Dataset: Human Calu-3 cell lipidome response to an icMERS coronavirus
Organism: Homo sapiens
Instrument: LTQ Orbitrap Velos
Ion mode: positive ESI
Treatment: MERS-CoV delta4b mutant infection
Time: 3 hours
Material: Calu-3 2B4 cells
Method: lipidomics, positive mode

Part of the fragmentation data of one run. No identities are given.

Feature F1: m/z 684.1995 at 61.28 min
msms <- data.frame(mz = c(147.066, 149.045, 167.055, 207.032, 221.084, 223.064, 225.043, 239.095, 266.999, 281.051, 285.010, 295.103, 299.061, 341.018, 355.070, 359.029, 400.984, 415.037, 418.994, 429.088, 475.003, 489.056),
  intensity = c(9, 25, 3, 9, 43, 6, 23, 13, 9, 18, 15, 3, 11, 100, 67, 68, 15, 3, 4, 39, 7, 2))

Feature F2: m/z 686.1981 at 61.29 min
msms <- data.frame(mz = c(149.045, 207.032, 221.084, 222.085, 223.079, 225.043, 239.095, 281.051, 285.010, 341.017, 342.018, 343.015, 355.069, 356.070, 357.067, 359.028, 360.029, 361.026, 402.982, 429.088, 430.089, 431.086),
  intensity = c(41, 16, 68, 16, 19, 34, 17, 22, 21, 86, 48, 100, 55, 34, 70, 58, 35, 68, 18, 25, 19, 50))

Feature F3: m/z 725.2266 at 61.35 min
msms <- data.frame(mz = c(266.252, 361.267, 362.392, 364.256, 365.274, 386.297, 450.977, 578.674, 579.732, 584.744, 600.675, 601.641, 605.716, 626.617, 627.725, 665.890, 666.583, 681.558, 682.602, 706.684, 707.661, 708.550),
  intensity = c(3, 26, 11, 100, 51, 8, 4, 6, 3, 4, 8, 8, 4, 5, 17, 4, 27, 38, 17, 12, 20, 7))

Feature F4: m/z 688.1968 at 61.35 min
msms <- data.frame(mz = c(149.045, 221.084, 222.085, 223.080, 225.043, 227.039, 341.018, 342.018, 343.015, 344.015, 345.013, 355.070, 356.070, 357.067, 358.068, 359.060, 360.028, 361.026, 362.026, 363.024, 431.086, 433.085),
  intensity = c(38, 40, 23, 36, 23, 20, 32, 40, 100, 44, 37, 21, 25, 62, 26, 29, 28, 72, 32, 28, 36, 29))

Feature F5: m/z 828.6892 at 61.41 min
msms <- data.frame(mz = c(95.085, 120.966, 125.000, 145.998, 164.008, 184.073, 185.077, 335.331, 463.222, 473.301, 489.238, 648.627, 665.586, 687.568, 705.578, 785.546),
  intensity = c(2, 18, 2, 4, 27, 100, 3, 7, 3, 2, 9, 5, 5, 25, 3, 29))

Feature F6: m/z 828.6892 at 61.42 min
msms <- data.frame(mz = c(183.998, 442.374, 468.458, 489.344, 507.365, 629.649, 665.771, 666.740, 687.684, 705.701, 785.632, 810.740),
  intensity = c(7, 7, 2, 2, 3, 6, 2, 74, 16, 8, 100, 4))

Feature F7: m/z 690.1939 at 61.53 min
msms <- data.frame(mz = c(149.045, 151.042, 184.073, 221.084, 222.087, 223.081, 224.082, 225.043, 227.039, 268.998, 284.047, 287.008, 343.014, 344.014, 345.013, 346.012, 357.067, 359.063, 361.026, 362.025, 363.023, 364.026),
  intensity = c(62, 49, 100, 28, 22, 49, 20, 21, 41, 21, 19, 32, 78, 67, 88, 29, 22, 31, 53, 46, 60, 22))

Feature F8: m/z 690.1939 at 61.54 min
msms <- data.frame(mz = c(184.056, 341.056, 343.013, 344.125, 345.023, 346.101, 356.126, 357.060, 358.102, 359.069, 360.134, 361.187, 363.069, 430.205, 431.142, 432.122, 433.094, 434.082, 435.174, 671.681, 672.755, 673.715),
  intensity = c(6, 3, 10, 9, 14, 4, 3, 14, 14, 23, 7, 6, 4, 7, 39, 41, 100, 39, 42, 8, 10, 6))

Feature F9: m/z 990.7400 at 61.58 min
msms <- data.frame(mz = c(282.114, 463.210, 604.616, 606.512, 615.414, 630.732, 648.836, 666.828, 731.725, 756.521, 781.032, 794.577, 798.665, 810.083, 810.742, 828.848, 837.482, 846.732, 850.731, 930.786, 972.838, 973.973),
  intensity = c(8, 5, 6, 6, 5, 7, 40, 6, 4, 5, 5, 5, 6, 6, 42, 10, 4, 6, 8, 19, 100, 17))

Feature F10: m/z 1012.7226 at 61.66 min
msms <- data.frame(mz = c(850.673, 851.678, 1012.726),
  intensity = c(15, 7, 100))

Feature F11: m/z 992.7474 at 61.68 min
msms <- data.frame(mz = c(523.500, 627.600, 631.783, 645.674, 648.608, 650.022, 650.810, 659.731, 665.492, 693.740, 726.852, 798.921, 810.826, 811.653, 812.670, 932.614, 933.724, 939.749, 958.080, 960.993, 974.919, 975.808),
  intensity = c(11, 30, 20, 18, 15, 37, 23, 20, 12, 13, 11, 10, 18, 10, 19, 24, 24, 17, 23, 11, 100, 50))

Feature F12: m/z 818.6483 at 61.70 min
msms <- data.frame(mz = c(125.000, 184.073, 185.077, 186.078),
  intensity = c(3, 100, 24, 11))

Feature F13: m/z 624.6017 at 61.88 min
msms <- data.frame(mz = c(147.065, 149.045, 167.055, 207.032, 209.011, 221.084, 225.043, 239.095, 281.051, 295.103, 299.061, 313.113, 341.017, 355.069, 369.121),
  intensity = c(13, 34, 3, 23, 4, 100, 57, 27, 29, 27, 19, 3, 4, 7, 7))

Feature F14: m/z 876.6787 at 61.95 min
msms <- data.frame(mz = c(184.007, 564.513, 577.771, 691.775, 693.765, 734.826, 735.754, 775.742, 789.677, 794.712, 816.735, 817.754, 818.791, 858.934),
  intensity = c(100, 3, 2, 6, 3, 2, 19, 3, 2, 6, 6, 10, 3, 7))

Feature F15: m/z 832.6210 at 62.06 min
msms <- data.frame(mz = c(184.028, 359.322, 387.369, 420.412, 446.422, 472.460, 474.449, 633.675, 647.744, 691.746, 773.638, 789.757, 814.724),
  intensity = c(2, 14, 8, 4, 35, 14, 100, 3, 3, 4, 3, 2, 16))

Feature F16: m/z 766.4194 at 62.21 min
msms <- data.frame(mz = c(95.085, 120.966, 125.000, 135.117, 146.982, 164.008, 184.073, 185.077, 186.078, 279.268, 294.316, 295.319, 307.300, 321.315, 322.347, 323.350, 603.579, 625.564, 668.473, 707.497, 723.529),
  intensity = c(4, 11, 3, 3, 15, 17, 100, 3, 3, 4, 8, 6, 2, 3, 7, 6, 4, 3, 8, 7, 10))

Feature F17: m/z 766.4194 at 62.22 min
msms <- data.frame(mz = c(184.055, 294.350, 322.374, 323.376, 378.453, 400.394, 406.361, 428.428, 603.689, 619.663, 625.620, 641.766, 642.681, 643.655, 668.554, 707.605, 723.604, 748.742, 749.766),
  intensity = c(29, 3, 3, 2, 4, 2, 7, 4, 4, 2, 33, 10, 4, 4, 18, 81, 100, 8, 7))

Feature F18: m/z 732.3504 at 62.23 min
msms <- data.frame(mz = c(184.027, 341.307, 364.315, 366.368, 392.302, 393.346, 394.377, 591.691, 672.683, 676.242, 713.709, 714.740),
  intensity = c(100, 4, 3, 2, 14, 14, 8, 50, 3, 6, 6, 8))

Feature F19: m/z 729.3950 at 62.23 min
msms <- data.frame(mz = c(167.058, 239.228, 245.162, 334.403, 339.295, 340.387, 342.103, 343.071, 351.342, 353.349, 354.673, 390.371, 391.448, 392.429, 456.508, 573.777, 669.857, 670.581, 693.437, 710.944, 711.914, 712.573),
  intensity = c(10, 5, 5, 23, 6, 9, 15, 18, 27, 100, 16, 22, 24, 9, 16, 6, 20, 7, 5, 30, 72, 48))

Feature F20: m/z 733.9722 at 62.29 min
msms <- data.frame(mz = c(184.073, 185.077),
  intensity = c(100, 13))

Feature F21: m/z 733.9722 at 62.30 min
msms <- data.frame(mz = c(184.015, 184.992, 392.350, 393.429, 394.348, 591.802, 592.677, 661.799, 715.717, 716.735),
  intensity = c(100, 9, 2, 4, 3, 3, 28, 6, 7, 2))

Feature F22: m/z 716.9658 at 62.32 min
msms <- data.frame(mz = c(184.012, 185.007, 339.282, 364.406, 378.325, 379.285, 392.368, 476.504, 575.602, 576.742, 587.695, 609.437, 629.631, 643.181, 656.731, 657.656, 658.713, 680.663, 681.770, 698.712, 699.757, 700.725),
  intensity = c(100, 5, 13, 12, 53, 11, 14, 6, 28, 5, 5, 5, 6, 8, 7, 17, 4, 5, 4, 39, 54, 10))

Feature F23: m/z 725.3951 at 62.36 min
msms <- data.frame(mz = c(333.359, 340.016, 351.377, 706.690, 708.248),
  intensity = c(29, 24, 100, 2, 47))

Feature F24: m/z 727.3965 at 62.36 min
msms <- data.frame(mz = c(139.083, 277.347, 333.406, 334.381, 340.062, 341.078, 342.008, 351.398, 352.390, 353.382, 453.481, 454.407, 708.531, 710.198, 710.891),
  intensity = c(2, 2, 34, 14, 19, 10, 28, 100, 51, 45, 4, 3, 6, 97, 3))

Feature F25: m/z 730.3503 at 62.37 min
msms <- data.frame(mz = c(300.794, 340.294, 393.327, 445.419, 463.438, 628.515, 730.350),
  intensity = c(16, 19, 19, 14, 15, 22, 100))

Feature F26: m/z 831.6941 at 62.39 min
msms <- data.frame(mz = c(184.019, 414.324, 668.758, 669.773, 690.711, 707.684, 708.722, 787.668, 788.672, 813.801),
  intensity = c(100, 3, 2, 13, 5, 2, 3, 9, 33, 34))

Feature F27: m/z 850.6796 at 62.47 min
msms <- data.frame(mz = c(183.970, 709.675, 790.708, 791.668),
  intensity = c(15, 100, 12, 15))

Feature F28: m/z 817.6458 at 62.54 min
msms <- data.frame(mz = c(183.958, 184.978, 185.944, 632.751, 654.698, 655.693, 758.673, 774.671, 799.813),
  intensity = c(100, 18, 2, 5, 7, 55, 3, 5, 5))

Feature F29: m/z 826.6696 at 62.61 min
msms <- data.frame(mz = c(183.997, 184.971, 628.948, 629.620, 643.774, 666.808, 685.759, 686.782, 687.713, 705.741, 768.722, 769.689, 770.745, 785.620, 810.741, 811.723),
  intensity = c(100, 16, 3, 19, 3, 6, 2, 4, 31, 3, 2, 7, 3, 26, 27, 4))

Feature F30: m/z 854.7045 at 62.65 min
msms <- data.frame(mz = c(146.982, 184.073, 185.077, 186.078, 670.610, 671.613, 794.605, 795.605),
  intensity = c(3, 62, 7, 3, 14, 100, 3, 58))

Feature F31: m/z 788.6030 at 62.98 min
msms <- data.frame(mz = c(184.002, 603.611, 647.664, 731.345, 732.344, 733.342, 770.752),
  intensity = c(100, 8, 51, 10, 13, 2, 2))

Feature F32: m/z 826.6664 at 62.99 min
msms <- data.frame(mz = c(183.997, 221.952, 627.631, 664.770, 685.696, 725.678, 766.759, 767.683, 808.749),
  intensity = c(100, 3, 22, 3, 81, 5, 4, 7, 2))

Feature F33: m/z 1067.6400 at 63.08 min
msms <- data.frame(mz = c(731.268, 787.330, 843.393, 899.456, 955.518),
  intensity = c(12, 52, 100, 44, 19))

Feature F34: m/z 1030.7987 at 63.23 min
msms <- data.frame(mz = c(396.224, 426.161, 428.367, 432.524, 437.297, 625.681, 670.735, 687.616, 701.945, 721.664, 723.634, 725.738, 774.753, 796.940, 848.852, 868.836, 888.893, 954.969, 971.044, 972.949, 1012.963, 1014.000),
  intensity = c(6, 26, 34, 8, 10, 8, 9, 8, 8, 19, 100, 28, 8, 8, 6, 10, 6, 6, 19, 17, 46, 23))

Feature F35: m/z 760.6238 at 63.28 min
msms <- data.frame(mz = c(183.996, 339.307, 340.315, 364.262, 365.290, 366.281, 368.353, 392.335, 393.335, 394.328, 396.380, 420.347, 421.363, 422.349, 619.648, 742.683),
  intensity = c(17, 2, 3, 5, 7, 3, 2, 6, 7, 4, 2, 8, 12, 7, 100, 6))

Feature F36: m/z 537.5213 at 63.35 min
msms <- data.frame(mz = c(99.041, 113.090, 123.061, 125.075, 127.050, 137.063, 141.023, 151.194, 155.043, 165.158, 169.126, 183.139, 225.199, 239.290, 263.271, 281.240, 282.233, 297.345, 351.363, 504.178, 519.504, 520.254),
  intensity = c(12, 10, 6, 4, 15, 4, 21, 5, 18, 4, 17, 7, 34, 17, 31, 100, 4, 34, 8, 3, 16, 5))

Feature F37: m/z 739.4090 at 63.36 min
msms <- data.frame(mz = c(340.006, 347.356, 365.347, 592.670, 614.708, 618.621, 619.665, 640.713, 641.629, 720.803, 721.861, 722.522),
  intensity = c(22, 30, 100, 2, 2, 7, 11, 5, 6, 3, 12, 25))

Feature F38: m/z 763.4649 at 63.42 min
msms <- data.frame(mz = c(183.974, 184.988, 283.006, 321.997, 389.402, 406.424, 407.424, 495.440, 506.197, 508.160, 578.563, 617.670, 619.796, 620.682, 621.667, 622.664, 639.649, 643.693, 665.674, 744.996, 745.869, 746.477),
  intensity = c(35, 5, 4, 24, 45, 4, 100, 2, 2, 3, 5, 4, 2, 6, 26, 16, 5, 4, 8, 4, 8, 19))

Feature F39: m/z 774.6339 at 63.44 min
msms <- data.frame(mz = c(184.025, 184.850, 633.689, 731.648),
  intensity = c(100, 3, 10, 2))

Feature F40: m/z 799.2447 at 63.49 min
msms <- data.frame(mz = c(183.985, 185.073, 483.484, 591.684, 615.687, 616.745, 618.853, 643.719, 651.613, 657.734, 658.753, 675.741, 710.879, 721.710, 738.469, 739.625, 740.612, 755.568, 756.629, 780.734, 781.718),
  intensity = c(60, 5, 3, 3, 7, 3, 4, 3, 2, 17, 6, 2, 2, 2, 7, 100, 34, 9, 5, 5, 12))

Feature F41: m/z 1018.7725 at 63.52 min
msms <- data.frame(mz = c(434.274, 497.677, 522.838, 523.633, 626.371, 646.677, 676.828, 719.043, 838.686, 856.637, 857.753, 906.326, 931.143, 937.436, 943.157, 959.079, 959.892, 960.720, 962.811, 983.139, 1000.802, 1001.943),
  intensity = c(7, 10, 7, 13, 6, 6, 35, 6, 26, 99, 18, 7, 7, 7, 9, 15, 10, 21, 7, 9, 100, 10))

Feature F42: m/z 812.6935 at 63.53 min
msms <- data.frame(mz = c(95.085, 120.966, 146.982, 184.073, 207.998, 252.268, 264.268, 265.271, 266.284, 284.294, 341.302, 384.383, 422.369, 605.551, 627.531, 628.600, 629.541, 632.632, 650.644, 752.585, 812.694),
  intensity = c(2, 6, 10, 100, 41, 3, 19, 7, 3, 5, 3, 6, 2, 12, 7, 3, 2, 5, 95, 2, 13))

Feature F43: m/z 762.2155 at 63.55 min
msms <- data.frame(mz = c(184.028, 281.071, 282.076, 283.060, 284.062, 285.069, 299.245, 301.082, 343.064, 357.121, 417.110, 429.164, 430.148, 431.150, 432.183, 433.145, 504.295, 505.209, 506.200, 507.195, 620.719, 621.727),
  intensity = c(52, 61, 52, 97, 31, 23, 16, 20, 19, 21, 13, 16, 20, 62, 36, 34, 23, 91, 70, 100, 86, 26))

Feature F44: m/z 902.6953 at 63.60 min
msms <- data.frame(mz = c(184.029, 592.583, 717.841, 719.840, 761.800, 841.760, 842.719, 843.739, 845.630, 846.648, 884.911),
  intensity = c(100, 7, 3, 4, 9, 2, 25, 12, 3, 2, 5))

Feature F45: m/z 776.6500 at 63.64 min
msms <- data.frame(mz = c(184.004, 184.941, 392.310, 591.651, 635.680),
  intensity = c(100, 6, 3, 3, 9))

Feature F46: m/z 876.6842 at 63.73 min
msms <- data.frame(mz = c(183.985, 526.404, 691.757, 735.726, 816.719, 817.698),
  intensity = c(43, 3, 8, 100, 10, 10))

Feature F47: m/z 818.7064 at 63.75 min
msms <- data.frame(mz = c(125.000, 184.073, 185.077, 186.078, 187.081),
  intensity = c(3, 100, 30, 20, 2))

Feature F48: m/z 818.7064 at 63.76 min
msms <- data.frame(mz = c(184.007, 184.994, 186.018, 186.978, 562.553, 563.395, 564.603, 633.672, 759.662, 775.734, 800.015, 800.832),
  intensity = c(100, 37, 26, 3, 2, 2, 2, 12, 11, 3, 2, 33))

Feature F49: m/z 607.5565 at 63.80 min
msms <- data.frame(mz = c(247.252, 248.184, 265.206, 266.198, 267.199, 268.247, 269.243, 309.310, 321.245, 322.313, 323.321, 339.263, 341.403, 342.392, 361.386, 379.353, 451.506, 532.508, 533.536, 551.327, 588.683, 589.646),
  intensity = c(9, 8, 56, 51, 24, 35, 12, 9, 9, 11, 13, 22, 10, 7, 23, 38, 7, 11, 7, 43, 43, 100))

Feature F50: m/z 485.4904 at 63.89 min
msms <- data.frame(mz = c(105.008, 109.100, 115.986, 358.087, 380.401, 420.926, 467.420),
  intensity = c(67, 57, 56, 66, 59, 59, 100))

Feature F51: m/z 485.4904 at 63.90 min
msms <- data.frame(mz = c(195.143, 235.198, 307.220, 351.307, 353.300, 355.357, 359.335, 363.238, 377.453, 383.331, 397.381, 411.399, 417.511, 425.019, 426.089, 427.289, 429.387, 442.455, 457.328, 467.463, 468.522, 481.473),
  intensity = c(8, 7, 6, 7, 9, 8, 6, 9, 10, 7, 13, 8, 7, 38, 15, 27, 12, 15, 9, 100, 54, 7))

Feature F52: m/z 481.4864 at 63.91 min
msms <- data.frame(mz = c(425.703, 427.443),
  intensity = c(100, 98))

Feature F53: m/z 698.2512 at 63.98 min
msms <- data.frame(mz = c(147.066, 149.045, 167.055, 207.032, 209.011, 221.084, 225.043, 239.095, 281.051, 295.103, 299.061, 313.113, 355.069, 369.121),
  intensity = c(16, 44, 5, 22, 4, 100, 58, 29, 40, 28, 25, 3, 8, 11))

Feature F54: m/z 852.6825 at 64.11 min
msms <- data.frame(mz = c(183.965, 653.562, 669.736, 710.946, 711.691, 712.334, 791.657, 792.664, 793.637, 808.748, 809.633),
  intensity = c(49, 3, 2, 4, 100, 4, 4, 49, 45, 4, 4))

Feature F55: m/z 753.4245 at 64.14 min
msms <- data.frame(mz = c(340.023, 361.413, 379.406, 392.328, 393.401, 709.707, 734.525, 736.275),
  intensity = c(22, 40, 100, 6, 3, 2, 3, 30))

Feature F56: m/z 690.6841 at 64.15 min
msms <- data.frame(mz = c(184.069, 265.207, 266.275, 327.088, 389.364, 406.486, 439.150, 453.301, 496.594, 549.539, 565.402, 579.492, 602.592, 616.293, 630.670, 632.695, 654.685, 655.738, 658.769, 672.075, 672.756, 673.585),
  intensity = c(28, 7, 6, 8, 5, 4, 12, 9, 47, 15, 100, 44, 8, 3, 7, 79, 6, 10, 5, 12, 63, 23))

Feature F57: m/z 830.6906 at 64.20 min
msms <- data.frame(mz = c(183.989, 184.952, 185.964, 689.684, 771.485, 787.663),
  intensity = c(100, 22, 8, 14, 6, 15))

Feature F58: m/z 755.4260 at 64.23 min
msms <- data.frame(mz = c(181.185, 249.270, 307.287, 340.059, 341.122, 342.027, 361.365, 362.424, 379.424, 380.463, 381.389, 696.545, 736.634, 738.263, 738.963),
  intensity = c(3, 3, 2, 17, 13, 17, 38, 18, 100, 45, 71, 2, 5, 56, 2))

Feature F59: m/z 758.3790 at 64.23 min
msms <- data.frame(mz = c(95.085, 121.101, 149.044, 184.073, 281.051, 299.061, 322.345, 339.289, 341.016, 367.320, 392.292, 395.351, 420.323, 758.382),
  intensity = c(2, 2, 2, 100, 6, 3, 2, 19, 4, 23, 2, 17, 3, 23))

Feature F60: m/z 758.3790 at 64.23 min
msms <- data.frame(mz = c(184.014, 281.040, 299.098, 339.337, 341.115, 355.168, 364.310, 367.357, 390.227, 392.338, 395.356, 415.154, 420.343, 429.141, 446.474, 503.226, 617.539, 698.646, 739.725, 740.719),
  intensity = c(44, 26, 6, 19, 5, 6, 72, 32, 5, 97, 21, 5, 100, 15, 5, 35, 10, 7, 6, 40))

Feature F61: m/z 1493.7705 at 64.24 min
msms <- data.frame(mz = c(575.582, 599.803, 600.675, 647.543, 772.797, 802.979, 847.651, 873.548, 877.568, 879.566, 889.423, 891.461, 893.566, 920.675, 921.592, 1035.835, 1195.932, 1300.018, 1322.261, 1434.432, 1450.981, 1475.827),
  intensity = c(28, 46, 31, 44, 25, 47, 37, 26, 58, 41, 27, 100, 69, 59, 37, 30, 25, 33, 49, 35, 37, 30))

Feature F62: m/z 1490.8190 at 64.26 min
msms <- data.frame(mz = c(703.526, 730.893, 732.621, 746.768, 824.950, 848.284, 873.638, 879.848, 899.461, 900.600, 949.275, 1178.903, 1210.801, 1212.703, 1237.483, 1328.690, 1369.650, 1424.145, 1431.456, 1449.255, 1473.076, 1473.971),
  intensity = c(33, 29, 23, 45, 23, 49, 50, 39, 100, 32, 33, 48, 95, 28, 62, 26, 30, 29, 50, 28, 56, 30))

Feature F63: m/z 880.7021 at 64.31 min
msms <- data.frame(mz = c(184.042, 185.017, 186.014, 593.594, 697.697, 739.795, 820.765, 821.781, 837.876),
  intensity = c(100, 22, 7, 4, 2, 4, 5, 11, 2))
